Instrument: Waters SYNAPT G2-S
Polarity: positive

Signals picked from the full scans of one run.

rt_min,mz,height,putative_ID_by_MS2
13.66,735.574,8.8e2,
13.66,829.615,8.5e2,
13.66,964.690,8.4e2,
13.66,985.684,7.9e2,
13.66,111.079,7.1e2,
13.70,941.698,3.1e3,
13.70,802.581,1.4e3,
13.70,855.571,1.2e3,
13.70,853.614,1.1e3,
13.70,852.608,9.3e2,
13.70,928.714,8.9e2,
13.70,885.581,7.1e2,
13.70,703.558,7.0e2,
13.73,957.693,2.0e3,
13.73,773.589,1.9e3,
13.73,340.293,1.4e3,
13.73,825.581,1.3e3,
13.73,975.695,1.2e3,
13.73,766.616,8.7e2,
13.73,590.486,8.4e2,
13.73,603.460,7.7e2,
13.73,795.574,7.4e2,
13.73,682.527,7.1e2,
13.73,798.595,7.1e2,
13.73,743.581,7.0e2,
13.73,731.539,7.0e2,
13.77,752.591,2.0e3,
13.77,796.627,1.1e3,
13.77,776.560,9.4e2,
13.80,578.522,1.4e4,
13.80,313.273,4.9e3,
13.80,960.698,1.5e3,
13.80,787.569,1.4e3,
13.80,997.681,1.4e3,
13.80,851.600,1.3e3,
13.80,576.505,1.2e3,
13.80,778.617,1.2e3,
13.80,788.609,1.1e3,
13.80,175.098,1.0e3,
13.80,507.367,9.5e2,
13.80,785.547,9.5e2,
13.80,812.625,8.2e2,
13.80,816.603,7.8e2,
13.80,708.516,7.5e2,
13.80,924.697,7.4e2,
13.83,551.503,5.3e3,
13.83,953.664,2.9e3,
13.83,813.578,1.4e3,
13.83,676.536,1.4e3,
13.83,650.643,1.4e3,
13.83,624.628,1.2e3,
13.83,664.458,1.2e3,
13.83,936.728,9.4e2,
13.83,867.564,8.0e2,
13.83,885.636,7.6e2,
13.83,843.596,7.0e2,
13.83,763.596,6.7e2,
13.89,955.675,4.4e3,
13.89,757.557,2.3e3,
13.89,958.686,2.1e3,
13.89,549.486,1.6e3,
13.89,911.653,1.4e3,
13.89,632.631,1.4e3,
13.89,963.686,1.4e3,
13.89,747.570,1.3e3,
13.89,968.721,1.2e3,
13.89,780.633,1.2e3,
13.89,812.614,1.1e3,
13.89,666.638,9.5e2,
13.89,865.693,8.5e2,
13.89,837.581,8.1e2,
13.89,720.561,7.5e2,
13.89,495.439,7.4e2,
13.89,775.525,6.8e2,
13.93,575.502,2.7e3,
13.93,605.546,2.0e3,
13.93,801.556,1.7e3,
13.93,773.581,1.4e3,
13.93,752.600,1.3e3,
13.93,936.738,1.1e3,
13.93,859.593,1.1e3,
13.93,956.699,8.5e2,
13.93,936.658,8.3e2,
13.93,1000.693,8.2e2,
13.93,810.604,8.1e2,
13.93,545.382,7.9e2,
13.93,824.659,7.2e2,
13.93,483.366,7.2e2,
13.93,880.674,7.2e2,
13.93,979.653,7.1e2,
13.93,817.705,7.1e2,
13.96,630.618,2.5e3,
13.96,589.482,2.2e3,
13.96,815.605,1.6e3,
13.96,881.682,1.2e3,
13.96,605.478,1.1e3,
13.96,337.273,9.6e2,
13.96,755.542,9.4e2,
13.96,901.703,8.4e2,
13.96,836.658,8.1e2,
13.96,899.653,8.0e2,
13.96,973.689,7.2e2,
13.96,817.608,7.1e2,
13.96,772.515,7.1e2,
13.96,933.716,6.9e2,
13.99,384.334,1.4e4,
13.99,369.351,7.4e3,
13.99,339.289,5.4e3,
13.99,663.452,2.5e3,
13.99,367.335,2.1e3,
13.99,897.680,1.8e3,
13.99,615.497,1.6e3,
13.99,802.592,1.3e3,
13.99,774.541,1.3e3,
13.99,601.528,1.2e3,
13.99,753.601,1.2e3,
13.99,787.602,1.2e3,
13.99,961.692,1.1e3,
13.99,620.624,1.1e3,
13.99,776.575,8.8e2,
13.99,833.586,8.8e2,
13.99,720.555,8.3e2,
13.99,789.593,8.2e2,
13.99,677.545,7.6e2,
13.99,843.619,7.6e2,
14.03,577.518,3.8e4,C37H69O4+
14.03,603.534,9.6e3,
14.03,618.618,7.9e3,
14.03,761.588,2.9e3,
14.03,675.533,2.9e3,
14.03,467.372,2.0e3,
14.03,927.629,1.6e3,
14.03,573.487,1.5e3,
14.03,914.674,1.4e3,
14.03,479.336,1.3e3,
14.03,758.560,1.3e3,
14.03,547.472,1.2e3,
14.03,745.553,1.0e3,
14.03,708.507,1.0e3,
14.03,760.579,9.4e2,
14.03,521.456,9.4e2,
14.03,749.588,9.2e2,
14.03,797.592,9.0e2,
14.03,864.692,7.7e2,
14.03,750.590,7.4e2,
14.03,777.550,7.3e2,
14.03,579.436,7.2e2,
14.03,439.378,7.1e2,
14.03,770.604,7.1e2,
14.06,956.666,3.1e3,
14.06,811.609,1.7e3,
14.06,631.468,1.7e3,
14.06,883.573,1.3e3,
14.06,915.692,1.2e3,
14.06,605.607,1.2e3,
14.06,869.579,1.2e3,
14.06,801.622,1.2e3,
14.06,930.648,1.1e3,
14.06,853.550,1.1e3,
14.06,909.641,1.0e3,
14.06,838.671,9.9e2,
14.06,601.519,8.7e2,
14.06,493.350,7.8e2,
14.06,968.705,7.7e2,
14.06,779.610,7.4e2,
14.06,297.217,6.8e2,
14.12,385.338,2.7e3,
14.12,858.591,2.0e3,
14.12,951.638,1.8e3,
14.12,811.554,1.3e3,
14.12,791.555,1.2e3,
14.12,593.510,1.1e3,
14.12,727.586,1.1e3,
14.12,985.697,1.0e3,
14.12,739.592,9.3e2,
14.12,831.535,9.2e2,
14.12,898.678,8.3e2,
14.12,974.670,7.9e2,
14.12,790.559,7.6e2,
14.12,621.427,6.9e2,
14.15,801.562,4.1e3,
14.15,693.542,2.7e3,
14.15,843.581,1.5e3,
14.15,592.500,1.4e3,
14.15,788.569,1.3e3,
14.15,818.560,1.2e3,
14.15,790.573,1.1e3,
14.15,796.618,1.1e3,
14.15,829.620,9.4e2,
14.15,753.536,9.4e2,
14.15,687.531,8.0e2,
14.15,832.575,8.0e2,
14.15,930.696,7.3e2,
14.19,633.484,1.0e4,
14.19,955.662,5.7e3,
14.19,735.529,2.7e3,
14.19,775.536,2.2e3,
14.19,674.584,2.0e3,
14.19,984.678,1.7e3,
14.19,981.695,1.4e3,
